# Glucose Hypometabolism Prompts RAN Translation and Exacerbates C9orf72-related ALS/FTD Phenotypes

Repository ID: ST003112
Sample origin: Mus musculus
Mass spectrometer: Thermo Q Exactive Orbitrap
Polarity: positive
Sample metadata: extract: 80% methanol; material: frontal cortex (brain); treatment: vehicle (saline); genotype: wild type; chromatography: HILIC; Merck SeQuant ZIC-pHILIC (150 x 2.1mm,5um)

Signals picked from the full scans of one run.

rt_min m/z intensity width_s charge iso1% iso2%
4.76 319.063 4.8e4 12 - - -
4.76 186.127 3.4e4 31 - - -
4.79 174.185 1.2e5 26 - - -
4.79 297.082 1.2e5 13 1 13 -
4.79 155.154 9.9e4 20 - - -
4.79 83.057 2.8e4 23 - - -
4.79 162.076 2.5e4 160 - - -
4.79 444.893 2.3e4 85 - - -
4.79 127.061 2.2e4 63 - - -
4.79 98.071 1.8e4 86 - - -
4.79 206.139 1.8e4 48 - - -
4.79 122.081 1.8e4 11 - - -
4.81 273.072 2.0e5 12 1 11 8
4.81 125.090 4.9e4 99 - - -
4.83 240.101 3.3e5 19 1 15 -
4.83 284.163 8.1e4 29 - - -
4.83 314.180 4.4e4 16 - - -
4.83 264.158 3.5e4 28 - - -
4.85 155.070 1.1e5 15 - - -
4.85 200.106 3.4e4 27 - - -
4.85 111.044 3.2e4 21 - - -
4.85 279.080 2.7e4 15 - - -
4.85 241.203 1.9e4 43 - - -
4.85 199.096 1.9e4 12 - - -
4.88 204.994 7.3e4 163 - - -
4.88 222.004 4.8e4 35 - - -
4.88 262.980 2.2e4 28 - - -
4.90 232.168 6.6e4 23 1 26 -
4.90 144.927 6.2e4 96 - - -
4.92 168.945 3.3e4 82 - - -
4.92 166.051 1.8e4 73 - - -
4.94 377.144 7.0e4 24 - - -
4.94 212.143 2.3e4 124 - - -
4.94 285.166 2.0e4 23 - - -
4.94 82.042 1.8e4 85 - - -
4.97 201.138 8.1e4 34 - - -
4.97 208.132 3.4e4 23 - - -
4.99 210.112 1.1e5 42 - - -
4.99 176.139 3.7e4 32 - - -
4.99 223.057 3.6e4 33 - - -
4.99 170.117 3.5e4 41 - - -
5.01 83.063 3.7e4 7 - - -
5.01 148.111 3.0e4 22 - - -
5.01 167.048 2.5e4 37 - - -
5.01 266.174 2.4e4 25 - - -
5.01 188.200 2.4e4 26 - - -
5.01 79.989 2.3e4 31 - - -
5.01 180.044 2.2e4 122 - - -
5.01 222.148 2.1e4 67 - - -
5.01 168.076 2.1e4 11 - - -
5.01 312.129 1.8e4 7 - - -
5.01 165.065 1.8e4 17 - - -
5.03 293.169 7.6e4 20 - - -
5.03 190.122 4.6e4 8 - - -
5.03 248.163 4.1e4 49 - - -
5.03 135.054 3.4e4 5 - - -
5.03 233.151 3.4e4 10 - - -
5.03 416.267 2.3e4 5 - - -
5.05 182.190 6.7e4 25 - - -
5.05 154.122 4.8e4 27 - - -
5.05 73.027 3.3e4 22 - - -
5.05 116.143 3.3e4 7 - - -
5.05 193.133 3.2e4 29 - - -
5.05 366.070 3.0e4 10 - - -
5.05 113.107 2.9e4 22 - - -
5.05 184.107 2.7e4 43 - - -
5.07 232.169 7.3e4 16 - - -
5.07 494.016 5.3e4 9 - - -
5.07 669.140 4.2e4 11 - - -
5.07 162.127 4.0e4 27 - - -
5.07 184.111 3.0e4 11 - - -
5.09 372.076 2.4e5 13 1 19 -
5.09 164.106 1.5e5 17 - - -
5.09 415.264 1.1e5 17 - - -
5.09 130.122 9.9e4 12 - - -
5.09 390.086 9.0e4 12 - - -
5.09 188.127 5.2e4 12 - - -
5.09 239.138 5.2e4 18 - - -
5.09 203.154 2.4e4 17 - - -
5.11 74.096 2.6e5 5 - - -
5.11 293.102 1.6e5 22 - - -
5.11 200.164 7.7e4 14 - - -
5.11 203.138 6.0e4 12 - - -
5.11 111.091 5.9e4 12 - - -
5.11 313.112 5.7e4 6 - - -
5.11 216.195 5.7e4 4 - - -
5.11 129.146 2.6e4 45 - - -
5.11 247.159 2.6e4 5 - - -
5.13 144.138 2.5e5 16 - - -
5.13 150.127 1.8e5 13 - - -
5.13 268.160 7.2e4 8 - - -
5.15 218.211 1.3e5 18 - - -
5.15 140.143 9.1e4 10 - - -
5.17 250.050 1.3e5 11 - - -
5.17 407.096 9.4e4 22 - - -
5.17 172.115 8.9e4 33 - - -
5.19 270.146 2.7e5 28 - - -
5.19 311.113 1.4e5 22 - - -
5.19 73.028 9.6e4 17 - - -
5.19 178.071 8.2e4 12 - - -
5.19 514.191 7.2e4 10 - - -
5.19 583.176 3.2e4 16 - - -
5.19 224.127 3.1e4 39 - - -
5.19 603.122 2.9e4 11 - - -
5.21 268.131 3.0e5 16 - - -
5.21 542.188 1.7e5 17 - - -
5.21 160.132 1.2e5 18 - - -
5.21 481.184 1.1e5 22 - - -
5.21 818.264 3.5e4 17 - - -
5.21 586.150 3.4e4 22 - - -
5.23 146.018 7.3e4 14 - - -
5.23 236.072 5.7e4 12 - - -
5.23 146.165 3.4e4 19 - - -
5.25 213.097 2.4e5 30 - - -
5.25 564.169 9.7e4 12 - - -
5.25 250.179 5.5e4 63 - - -
5.25 160.169 2.9e4 24 - - -
5.27 290.084 3.2e5 12 - - -
5.27 587.147 2.7e5 17 1 25 -
5.27 350.093 8.9e4 13 - - -
5.27 633.166 7.9e4 6 - - -
5.27 144.174 7.4e4 8 - - -
5.29 544.187 1.7e5 14 - - -
5.29 295.101 7.0e4 11 - - -
5.29 160.096 2.4e4 8 - - -
5.29 164.055 2.4e4 16 - - -
5.31 160.061 1.5e5 25 - - -
5.31 127.086 6.5e4 20 - - -
5.31 230.211 5.9e4 29 - - -
5.31 71.012 3.2e4 11 - - -
5.31 148.993 3.0e4 22 - - -
5.33 74.096 3.2e5 19 - - -
5.33 134.117 2.5e5 14 1 8 -
5.33 257.112 1.0e5 10 - - -
5.33 192.137 9.0e4 26 - - -
5.33 268.045 8.7e4 13 - - -
5.33 840.246 8.1e4 17 - - -
5.33 481.197 6.4e4 22 - - -
5.33 448.073 2.9e4 10 - - -
5.33 204.195 1.9e4 16 - - -
5.35 80.049 1.1e5 88 - - -
5.35 461.178 7.9e4 24 - - -
5.35 210.087 6.9e4 22 - - -
5.35 133.048 4.8e4 17 - - -
5.35 187.107 4.3e4 7 - - -
5.35 251.184 4.3e4 22 - - -
5.37 169.079 7.5e4 8 - - -
5.37 371.079 6.3e4 16 - - -
5.37 97.076 5.6e4 47 - - -
5.37 145.097 4.3e4 12 - - -
5.37 316.079 4.2e4 9 - - -
5.39 128.953 3.4e5 132 - - -
5.39 136.056 2.9e5 15 - - -
5.39 136.066 1.8e5 12 - - -
5.39 276.178 9.4e4 15 - - -
5.39 258.108 9.3e4 13 - - -
5.39 194.084 6.5e4 13 - - -
5.39 168.945 4.8e4 25 - - -
5.39 301.138 4.6e4 5 - - -
5.39 190.107 4.2e4 27 - - -
5.39 169.133 3.9e4 7 - - -
5.41 347.148 2.9e5 10 - - -
5.41 136.068 1.2e5 12 - - -
5.41 119.035 1.0e5 20 - - -
5.41 136.052 8.4e4 16 - - -
5.41 144.927 7.0e4 37 - - -
5.41 216.195 3.8e4 25 - - -
5.41 366.071 3.5e4 6 - - -
5.41 140.081 3.3e4 59 - - -
5.43 229.154 3.2e5 16 1 11 -
5.43 266.195 1.5e5 18 - - -
5.43 112.112 6.4e4 104 - - -
5.43 187.122 5.8e4 11 - - -
5.43 186.148 4.4e4 62 - - -
5.43 304.174 4.2e4 19 - - -
5.43 252.195 3.7e4 7 - - -
5.43 176.106 3.2e4 16 - - -
5.43 76.039 3.2e4 32 - - -
5.43 145.133 3.0e4 33 - - -
5.43 257.148 2.9e4 6 - - -
5.43 178.085 1.8e4 9 - - -
5.45 129.102 5.6e4 16 - - -
5.45 441.268 2.4e4 7 - - -
5.47 149.091 5.4e4 10 - - -
5.47 228.231 4.9e4 51 - - -
5.47 158.043 4.0e4 11 - - -
5.47 377.227 2.5e4 22 - - -
5.47 214.098 2.2e4 27 - - -
5.49 136.057 2.2e5 5 - - -
5.49 119.035 8.2e4 6 - - -
5.49 322.908 5.0e4 28 - - -
5.49 136.071 4.4e4 8 - - -
5.49 214.144 2.5e4 15 - - -
5.49 267.198 2.4e4 10 - - -
5.49 200.127 2.3e4 13 - - -
5.49 165.136 2.0e4 10 - - -
5.52 196.096 2.6e5 15 1 11 -
5.52 381.161 1.5e5 9 1 16 -
5.52 156.076 3.8e4 19 - - -
5.52 156.101 3.5e4 16 - - -
5.52 239.009 3.2e4 9 - - -
5.52 160.096 2.5e4 9 - - -
5.52 134.071 2.2e4 16 - - -
5.52 206.139 2.2e4 31 - - -
5.52 181.096 2.1e4 24 - - -
5.52 170.080 2.1e4 9 - - -
5.52 235.116 1.9e4 11 - - -
5.52 129.146 1.9e4 17 - - -
5.52 147.997 1.9e4 10 - - -
5.52 259.189 1.8e4 16 - - -
5.52 147.076 1.8e4 18 - - -
5.54 249.120 3.2e5 10 1 10 -
5.54 136.048 2.8e5 4 - - -
5.54 270.154 4.3e4 13 - - -
5.54 274.163 3.0e4 14 - - -
5.54 195.148 2.4e4 9 - - -
5.54 253.127 2.2e4 10 - - -
5.56 176.139 4.0e4 15 - - -
5.56 142.159 3.8e4 19 - - -
5.56 244.931 2.2e4 26 - - -
5.56 162.054 2.0e4 8 - - -
5.56 354.283 2.0e4 13 - - -
5.56 237.195 1.9e4 15 - - -
5.56 121.075 1.8e4 14 - - -
5.58 126.066 5.2e4 23 - - -
5.58 211.126 3.5e4 18 - - -
5.58 208.127 3.1e4 53 - - -
5.58 153.076 2.7e4 20 - - -
5.58 355.170 2.4e4 12 - - -
5.60 197.128 1.9e4 17 - - -
5.60 247.003 1.9e4 19 - - -
5.62 438.072 3.1e4 16 - - -
5.62 192.101 2.2e4 27 - - -
5.62 258.148 2.1e4 22 - - -
5.62 392.286 2.1e4 10 - - -
5.64 210.133 3.3e5 17 1 10 -
5.64 115.086 8.9e4 17 - - -
5.64 684.199 3.0e4 36 - - -
5.64 240.032 2.7e4 9 - - -
5.64 172.075 2.5e4 12 - - -
5.64 291.044 2.4e4 9 - - -
5.64 182.144 2.3e4 7 - - -
5.64 200.200 2.2e4 22 - - -
5.67 152.021 2.5e5 14 - - -
5.67 186.091 9.2e4 21 - - -
5.67 199.122 8.6e4 27 - - -
5.67 254.174 6.2e4 32 - - -
5.67 271.091 4.5e4 14 - - -
5.67 179.117 3.4e4 17 - - -
5.67 231.144 3.3e4 13 - - -
5.67 252.158 3.3e4 28 - - -
5.67 112.039 3.1e4 9 - - -
5.67 134.096 3.0e4 27 - - -
5.67 132.055 2.6e4 23 - - -
5.67 394.351 2.4e4 12 - - -
5.67 383.216 2.3e4 14 - - -
5.69 170.096 2.4e5 23 - - -
5.69 155.092 2.4e5 13 - - -
5.69 289.045 5.0e4 12 - - -
5.69 248.163 4.6e4 34 - - -
5.69 253.060 3.7e4 8 - - -
5.69 216.160 3.0e4 16 - - -
5.69 106.050 2.6e4 40 - - -
5.69 294.036 2.5e4 9 - - -
5.69 147.114 2.4e4 9 - - -
5.69 157.169 2.3e4 13 - - -
5.69 186.995 2.1e4 8 - - -
5.71 178.122 2.9e5 25 - - -
5.71 177.074 2.6e5 14 - - -
5.71 86.071 1.1e5 16 - - -
5.71 217.014 6.5e4 16 - - -
5.71 173.116 4.6e4 14 - - -
5.71 219.012 3.7e4 12 - - -
5.71 154.020 3.6e4 9 - - -
5.71 440.069 3.6e4 13 - - -
5.71 146.111 3.5e4 13 - - -
5.71 262.980 2.9e4 13 - - -
5.71 203.138 2.9e4 13 - - -
5.71 199.056 2.6e4 12 - - -
5.73 166.072 1.5e5 18 - - -
5.73 114.060 1.1e5 21 - - -
5.73 114.053 9.8e4 7 - - -
5.73 148.042 9.5e4 12 - - -
5.73 158.029 7.7e4 13 - - -
5.73 279.130 4.3e4 13 - - -
5.73 213.159 2.9e4 18 - - -
5.73 118.065 2.8e4 14 - - -
5.73 159.099 2.4e4 26 - - -
5.73 205.063 2.3e4 9 - - -
5.73 246.148 2.1e4 21 - - -
5.73 117.110 1.8e4 8 - - -
5.75 163.123 5.4e4 27 - - -
5.75 149.070 5.4e4 76 - - -
5.75 243.144 3.6e4 10 - - -
5.75 160.169 3.3e4 26 - - -
5.75 218.050 3.3e4 13 - - -
5.75 114.100 2.4e4 10 - - -
5.77 179.125 4.6e4 20 - - -
5.77 171.099 3.4e4 18 - - -
5.77 189.138 2.9e4 9 - - -
5.77 114.050 2.3e4 12 - - -
5.77 392.286 2.3e4 23 - - -
5.77 168.138 2.2e4 16 - - -
5.77 203.125 2.0e4 9 - - -
5.80 130.122 3.3e5 18 1 9 -
5.80 218.147 4.7e4 13 - - -
5.80 127.061 2.6e4 35 - - -
5.80 215.117 2.6e4 7 - - -
5.80 188.106 2.4e4 27 - - -
5.80 249.138 2.3e4 36 - - -
5.82 87.044 3.6e4 22 - - -
5.82 329.004 2.4e4 8 - - -
5.82 111.091 2.2e4 35 - - -
5.82 196.063 2.0e4 7 - - -
5.82 168.101 1.9e4 26 - - -
5.84 140.070 2.5e4 28 - - -
5.84 200.164 2.0e4 16 - - -
5.84 145.985 2.0e4 31 - - -
5.84 106.971 1.9e4 35 - - -
5.84 166.054 1.9e4 14 - - -
5.86 150.091 3.2e5 18 - - -
5.86 208.096 6.3e4 16 - - -
5.86 311.021 4.5e4 19 - - -
5.86 198.127 2.7e4 37 - - -
5.86 611.182 2.3e4 40 - - -
5.86 140.143 2.2e4 22 - - -
5.88 74.096 3.2e5 44 - - -
5.88 366.151 9.4e4 8 - - -
5.88 381.161 3.4e4 10 - - -
5.88 154.122 2.8e4 54 - - -
5.88 159.064 2.3e4 14 - - -
5.88 284.170 2.2e4 12 - - -
5.88 198.112 2.2e4 23 - - -
5.88 168.076 1.9e4 18 - - -
5.88 175.071 1.9e4 22 - - -
5.91 325.153 9.9e4 12 - - -
5.91 270.108 7.6e4 17 - - -
5.91 305.013 5.4e4 18 - - -
5.91 311.145 4.0e4 9 - - -
5.91 384.070 3.3e4 19 - - -
5.91 302.173 2.8e4 21 - - -
5.91 351.040 2.5e4 14 - - -
5.91 216.195 2.2e4 28 - - -
5.93 134.081 1.5e5 12 - - -
5.93 216.170 1.3e5 10 - - -
5.93 275.074 5.1e4 9 - - -
5.93 323.137 4.3e4 9 - - -
5.93 555.090 3.9e4 14 - - -
5.93 268.091 3.8e4 14 - - -
5.93 145.097 3.6e4 32 - - -
5.93 153.138 3.2e4 26 - - -
5.93 100.039 3.0e4 52 - - -
5.93 172.096 2.6e4 30 - - -
5.93 480.193 2.5e4 10 - - -
5.93 159.091 2.2e4 19 - - -
5.93 218.122 2.2e4 10 - - -
5.93 86.023 2.0e4 14 - - -
5.93 268.083 1.9e4 8 - - -
5.95 148.096 1.9e5 19 1 8 -
5.95 196.107 1.4e5 12 - - -
5.95 126.091 7.4e4 37 - - -
5.95 268.118 5.4e4 17 - - -
5.95 113.034 4.3e4 15 - - -
5.95 372.076 3.4e4 21 - - -
5.95 245.076 3.3e4 8 - - -
5.95 156.101 3.2e4 40 - - -
5.95 477.174 3.1e4 8 - - -
5.95 204.122 3.0e4 26 - - -
5.95 204.086 2.0e4 14 - - -
5.95 219.173 1.9e4 21 - - -
5.95 637.081 1.8e4 9 - - -
5.97 289.039 3.0e5 18 1 9 -
5.97 105.065 1.8e5 12 - - -
5.97 268.131 9.8e4 10 - - -
5.97 340.135 7.1e4 12 - - -
5.97 371.031 6.8e4 9 - - -
5.97 210.079 6.3e4 9 - - -
5.97 533.108 5.8e4 12 - - -
5.97 232.061 4.6e4 9 - - -
5.97 325.016 3.6e4 18 - - -
5.97 258.093 3.6e4 8 - - -
5.97 200.106 3.5e4 26 - - -
5.97 175.118 3.3e4 21 - - -
5.97 255.133 3.2e4 12 - - -
5.97 242.151 3.2e4 17 - - -
5.97 153.102 3.0e4 32 - - -
5.97 226.081 2.8e4 9 - - -
5.97 478.145 2.7e4 8 - - -
5.97 570.992 2.2e4 6 - - -
5.97 75.100 2.2e4 54 - - -
5.97 193.094 2.1e4 9 - - -
5.97 184.107 2.1e4 18 - - -
5.97 368.092 1.9e4 9 - - -
5.97 267.057 1.9e4 6 - - -
5.97 771.158 1.8e4 6 - - -
5.97 623.085 1.8e4 5 - - -
5.99 250.050 2.1e5 12 1 10 10
5.99 479.190 1.3e5 12 - - -
5.99 247.110 1.1e5 12 - - -
5.99 148.111 8.5e4 22 - - -
